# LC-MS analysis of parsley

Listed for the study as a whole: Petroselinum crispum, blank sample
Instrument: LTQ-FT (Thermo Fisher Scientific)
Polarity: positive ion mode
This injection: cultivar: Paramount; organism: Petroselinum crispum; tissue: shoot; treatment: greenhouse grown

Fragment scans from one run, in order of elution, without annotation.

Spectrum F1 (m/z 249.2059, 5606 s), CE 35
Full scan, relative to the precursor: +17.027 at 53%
100.8753: 0.080; 114.9102: 0.356; 116.9692: 0.133;
172.9837: 1.000; 175.1075: 0.067; 189.0942: 0.023;
191.0979: 0.027; 193.1069: 0.041; 203.0968: 0.044;
207.1068: 0.031; 213.2036: 0.025; 214.1726: 0.027;
220.9095: 0.028; 231.1819: 0.170

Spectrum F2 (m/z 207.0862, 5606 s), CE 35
82.9918: 0.038; 94.9252: 0.061; 107.0365: 0.048;
119.0912: 0.069; 122.9769: 0.398; 128.9921: 0.043;
133.0007: 0.268; 145.0465: 0.043; 147.0562: 0.161;
149.0707: 0.111; 151.0099: 0.261; 161.0522: 0.095;
165.0764: 0.048; 189.0713: 1.000

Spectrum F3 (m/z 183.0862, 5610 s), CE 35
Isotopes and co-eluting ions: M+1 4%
68.9275: 0.042; 86.8868: 0.011; 98.9877: 0.032;
110.9812: 0.043; 123.0615: 0.015; 129.0041: 0.111;
141.9914: 0.010; 146.9538: 0.617; 164.9187: 1.000

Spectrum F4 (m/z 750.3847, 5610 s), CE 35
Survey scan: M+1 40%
570.3357: 0.223; 588.3095: 1.000; 732.5378: 0.015

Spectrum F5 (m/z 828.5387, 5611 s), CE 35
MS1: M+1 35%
259.3140: 0.048; 361.3640: 0.082; 449.4738: 0.045;
520.6747: 0.063; 543.5098: 0.063; 649.6699: 0.046;
658.7856: 0.070; 666.4899: 0.050; 689.0300: 0.063;
775.2961: 0.084; 784.0949: 0.057; 796.3176: 1.000;
799.2069: 0.052; 810.7466: 0.063

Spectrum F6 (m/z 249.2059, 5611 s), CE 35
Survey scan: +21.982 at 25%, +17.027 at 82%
114.9536: 0.315; 116.9737: 0.094; 132.8858: 0.015;
134.9574: 0.019; 157.0880: 0.023; 164.9322: 0.018;
172.9563: 1.000; 175.1209: 0.075; 188.9299: 0.041;
190.7973: 0.045; 213.0919: 0.039; 214.0913: 0.038;
221.0824: 0.028; 231.1407: 0.281

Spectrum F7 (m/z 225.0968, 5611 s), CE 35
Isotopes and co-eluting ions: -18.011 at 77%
147.1248: 0.078; 155.1301: 0.089; 165.0985: 0.183;
166.9520: 0.092; 169.1688: 0.177; 179.0769: 0.154;
181.0888: 0.068; 183.0030: 0.703; 183.9530: 0.612;
189.0253: 0.252; 196.0773: 0.067; 197.1218: 0.187;
207.1066: 1.000; 210.0762: 0.186

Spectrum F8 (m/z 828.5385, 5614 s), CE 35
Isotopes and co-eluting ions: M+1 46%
369.2481: 0.049; 494.2555: 0.076; 520.2440: 0.090;
522.1702: 0.098; 541.1663: 0.058; 548.4496: 0.187;
569.6896: 0.041; 666.3053: 0.047; 668.2560: 0.047;
786.0755: 0.046; 792.9995: 0.054; 796.4976: 1.000;
809.9686: 0.047; 810.9110: 0.121

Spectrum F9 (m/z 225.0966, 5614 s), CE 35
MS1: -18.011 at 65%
105.0049: 0.072; 148.8772: 0.065; 165.0941: 0.132;
167.0509: 0.109; 169.0148: 0.157; 179.1199: 0.115;
182.9833: 0.590; 183.9653: 0.555; 189.0577: 0.153;
197.0350: 0.237; 200.9641: 0.081; 207.0080: 1.000;
208.0049: 0.085; 210.1152: 0.078

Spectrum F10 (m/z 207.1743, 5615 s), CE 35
82.9006: 0.034; 95.0123: 0.057; 105.0151: 0.036;
107.0406: 0.037; 108.9674: 0.040; 119.0715: 0.067;
123.0907: 0.398; 133.0112: 0.280; 147.0155: 0.152;
149.0891: 0.090; 151.0539: 0.227; 161.0505: 0.090;
165.1383: 0.046; 189.0917: 1.000

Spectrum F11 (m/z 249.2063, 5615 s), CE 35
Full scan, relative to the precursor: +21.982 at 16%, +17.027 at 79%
97.0911: 0.019; 100.9572: 0.052; 116.9128: 0.112;
123.0245: 0.019; 132.9610: 0.029; 134.9294: 0.019;
172.9232: 1.000; 174.9537: 0.094; 189.1411: 0.051;
205.1784: 0.021; 214.2443: 0.068; 220.9964: 0.025;
231.1098: 0.173; 234.1416: 0.041

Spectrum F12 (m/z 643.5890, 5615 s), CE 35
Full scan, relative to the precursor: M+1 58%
237.1583: 0.204; 325.2089: 0.293; 395.1698: 0.262;
469.1891: 0.318; 513.5129: 0.191; 541.4188: 0.223;
555.4935: 0.500; 557.3151: 0.331; 569.6082: 0.194;
585.2784: 0.271; 599.3546: 0.243; 625.5037: 1.000;
626.2116: 0.213; 628.5361: 0.332

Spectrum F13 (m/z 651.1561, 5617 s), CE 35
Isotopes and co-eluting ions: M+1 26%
271.0776: 1.000; 313.1938: 0.011; 403.1219: 0.018;
433.0829: 0.048; 475.1320: 0.035; 501.1848: 0.018;
519.1188: 0.609; 564.9992: 0.046; 590.6629: 0.011;
619.2818: 0.012; 632.3369: 0.023; 633.1905: 0.024

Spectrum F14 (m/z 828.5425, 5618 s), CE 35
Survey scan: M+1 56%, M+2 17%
271.8530: 0.049; 406.3315: 0.059; 409.3467: 0.054;
448.1464: 0.051; 513.9573: 0.049; 520.4391: 0.119;
524.3833: 0.065; 548.3164: 0.061; 626.3348: 0.050;
639.4758: 0.069; 738.2485: 0.055; 763.2914: 0.063;
765.9963: 0.055; 796.3882: 1.000

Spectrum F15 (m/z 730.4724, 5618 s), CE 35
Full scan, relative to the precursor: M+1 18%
307.1769: 0.162; 461.2210: 0.086; 483.4592: 0.274;
495.6526: 0.078; 501.4352: 0.458; 533.3209: 1.000;
577.9279: 0.075; 627.3743: 0.106; 645.3260: 0.184;
663.4709: 0.077; 677.4798: 0.995; 694.9581: 0.477;
711.8103: 0.185; 712.6270: 0.101

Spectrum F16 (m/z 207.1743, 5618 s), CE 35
82.9541: 0.036; 95.0340: 0.054; 107.0884: 0.039;
109.0764: 0.038; 119.0526: 0.063; 122.9794: 0.388;
128.8936: 0.042; 132.9771: 0.249; 146.9902: 0.171;
149.0936: 0.106; 151.0457: 0.210; 161.1155: 0.093;
165.1524: 0.042; 189.0673: 1.000

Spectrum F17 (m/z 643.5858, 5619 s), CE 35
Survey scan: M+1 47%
239.0705: 0.295; 254.9964: 0.349; 335.2329: 0.316;
383.4368: 0.533; 415.4921: 0.355; 471.3508: 0.276;
525.4806: 0.279; 569.1274: 0.293; 585.6021: 0.305;
599.3135: 0.359; 607.5870: 0.424; 608.4099: 0.394;
625.2421: 1.000; 626.3344: 0.362

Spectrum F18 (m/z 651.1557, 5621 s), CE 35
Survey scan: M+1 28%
271.1094: 1.000; 313.1700: 0.011; 403.1124: 0.014;
433.0822: 0.051; 475.1379: 0.040; 501.1263: 0.014;
519.0965: 0.650; 565.0292: 0.055; 632.5150: 0.016;
633.2469: 0.023

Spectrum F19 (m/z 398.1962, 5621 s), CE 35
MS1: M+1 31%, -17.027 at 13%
135.0593: 0.747; 221.0721: 0.190; 223.2618: 0.286;
236.1964: 0.094; 247.0139: 0.304; 321.1680: 0.088;
349.1558: 0.099; 352.1982: 0.136; 366.2677: 0.140;
367.1922: 0.092; 370.1946: 0.178; 379.3614: 0.521;
380.2811: 1.000; 381.2746: 0.382

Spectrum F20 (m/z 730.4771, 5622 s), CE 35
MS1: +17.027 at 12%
409.4832: 0.063; 483.3818: 0.085; 501.4612: 0.649;
515.3193: 0.088; 533.4426: 1.000; 587.6634: 0.055;
598.4821: 0.049; 627.3935: 0.059; 645.6072: 0.105;
656.2376: 0.050; 663.2266: 0.100; 677.3632: 0.798;
694.4435: 0.071; 695.1078: 0.484

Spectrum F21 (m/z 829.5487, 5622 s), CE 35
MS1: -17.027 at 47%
310.7606: 0.141; 503.4493: 0.171; 511.1357: 0.082;
521.0555: 0.176; 583.2744: 0.192; 603.3915: 0.090;
631.4080: 0.081; 655.3748: 0.084; 767.7737: 0.091;
769.5297: 0.165; 771.5750: 0.097; 796.9300: 0.211;
797.5589: 1.000; 811.4064: 0.324

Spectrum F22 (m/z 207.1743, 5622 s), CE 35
82.9328: 0.040; 95.0243: 0.050; 107.0454: 0.041;
109.0703: 0.043; 118.9952: 0.064; 123.0060: 0.385;
128.9780: 0.053; 133.1010: 0.270; 145.0588: 0.045;
146.9853: 0.143; 149.1446: 0.105; 151.0089: 0.260;
161.0326: 0.094; 189.0675: 1.000

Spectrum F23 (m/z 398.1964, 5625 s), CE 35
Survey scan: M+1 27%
135.0109: 1.000; 220.8790: 0.138; 225.0260: 0.085;
247.0402: 0.899; 281.0591: 0.133; 310.0529: 0.134;
321.2979: 0.078; 340.0787: 0.085; 352.2850: 0.137;
354.0222: 0.159; 367.1443: 0.222; 370.4501: 0.167;
380.2954: 0.418; 381.3529: 0.302

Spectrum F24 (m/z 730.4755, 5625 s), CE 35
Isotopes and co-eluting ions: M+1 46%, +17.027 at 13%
340.3695: 0.039; 409.4333: 0.047; 475.4664: 0.041;
483.3005: 0.168; 501.4808: 0.630; 533.3724: 1.000;
565.4305: 0.034; 627.4515: 0.073; 645.5475: 0.056;
663.1722: 0.091; 677.4405: 0.832; 694.3578: 0.063;
695.0649: 0.388; 712.5480: 0.098

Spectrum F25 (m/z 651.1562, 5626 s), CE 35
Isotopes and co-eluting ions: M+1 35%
271.0382: 1.000; 313.2326: 0.011; 403.1848: 0.015;
433.0602: 0.048; 475.1417: 0.029; 519.1627: 0.558;
565.0964: 0.049; 591.4152: 0.013; 632.7195: 0.023;
633.5431: 0.012

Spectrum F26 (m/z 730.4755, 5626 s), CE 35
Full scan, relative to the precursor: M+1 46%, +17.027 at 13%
453.2432: 0.123; 476.1923: 0.115; 501.4480: 0.266;
502.4139: 0.575; 533.4774: 0.256; 534.3678: 0.979;
543.4315: 0.096; 628.1401: 0.094; 646.3641: 0.097;
659.6280: 0.090; 678.3994: 1.000; 687.8789: 0.096;
695.9738: 0.558; 713.4805: 0.100

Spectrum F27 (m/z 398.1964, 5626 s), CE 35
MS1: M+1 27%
135.0561: 0.285; 199.0285: 0.303; 255.0850: 0.659;
267.1938: 0.492; 289.2044: 0.313; 325.0107: 0.423;
337.0983: 0.351; 338.3976: 0.290; 339.3004: 0.330;
341.3523: 0.336; 353.3976: 0.392; 367.1877: 0.559;
380.4419: 0.406; 381.2818: 1.000

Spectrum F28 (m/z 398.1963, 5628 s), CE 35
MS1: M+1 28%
135.0636: 0.898; 247.1516: 1.000; 263.9582: 0.141;
268.0916: 0.127; 305.9896: 0.114; 308.0742: 0.405;
312.1865: 0.096; 340.2920: 0.104; 352.8911: 0.293;
355.3617: 0.252; 356.3073: 0.164; 367.2036: 0.545;
370.0840: 0.111; 381.3623: 0.219

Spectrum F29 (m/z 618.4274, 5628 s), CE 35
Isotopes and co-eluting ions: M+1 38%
209.1773: 0.255; 222.9791: 0.137; 255.1685: 0.114;
311.3302: 0.146; 350.9725: 0.148; 361.6938: 0.130;
364.3563: 0.162; 383.1569: 0.243; 414.4968: 0.199;
437.1237: 0.113; 560.6232: 0.152; 567.5610: 0.124;
582.3134: 0.566; 600.3990: 1.000

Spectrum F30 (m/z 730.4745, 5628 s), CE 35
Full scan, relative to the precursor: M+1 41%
255.1904: 0.106; 453.2455: 0.120; 501.3162: 0.168;
502.5032: 0.543; 533.4036: 0.179; 534.4272: 0.863;
601.9968: 0.123; 610.5922: 0.166; 627.6255: 0.118;
628.3298: 0.127; 646.5501: 0.108; 664.4726: 0.104;
678.3528: 1.000; 696.1099: 0.623
